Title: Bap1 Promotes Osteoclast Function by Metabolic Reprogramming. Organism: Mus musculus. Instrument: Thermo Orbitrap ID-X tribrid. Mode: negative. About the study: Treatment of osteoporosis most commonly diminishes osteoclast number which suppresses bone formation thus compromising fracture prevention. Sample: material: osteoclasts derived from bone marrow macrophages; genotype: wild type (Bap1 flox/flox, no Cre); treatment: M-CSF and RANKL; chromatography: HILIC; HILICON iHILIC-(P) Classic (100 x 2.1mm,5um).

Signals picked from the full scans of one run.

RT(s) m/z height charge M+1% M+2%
380 242.080 1.1e4 - - -
380 126.905 1.1e4 - - -
380 323.039 1.0e4 - - -
380 114.936 9.8e3 - - -
380 144.975 8.4e3 - - -
380 97.041 7.7e3 - - -
380 229.083 7.4e3 - - -
380 495.041 7.0e3 - - -
380 168.043 5.9e3 - - -
380 225.065 5.9e3 - - -
380 119.025 5.8e3 - - -
380 253.217 5.8e3 - - -
380 228.064 4.9e3 - - -
380 122.985 4.9e3 - - -
380 170.997 4.7e3 - - -
380 456.066 4.2e3 - - -
380 478.983 3.5e3 - - -
380 665.147 2.7e3 - - -
380 149.047 2.6e3 - - -
380 448.044 2.5e3 - - -
380 282.252 2.5e3 - - -
380 384.225 2.5e3 - - -
380 103.004 2.3e3 - - -
380 137.024 2.3e3 - - -
380 193.035 2.3e3 - - -
380 167.035 2.1e3 - - -
380 435.021 2.1e3 - - -
380 99.008 2.0e3 - - -
380 162.031 2.0e3 - - -
380 327.309 1.9e3 - - -
380 270.102 1.9e3 - - -
380 169.087 1.8e3 - - -
380 187.061 1.8e3 - - -
380 238.108 1.6e3 - - -
380 199.134 1.6e3 - - -
380 189.040 1.5e3 - - -
380 127.076 1.4e3 - - -
380 156.041 1.4e3 - - -
380 343.115 1.3e3 - - -
380 311.169 1.3e3 - - -
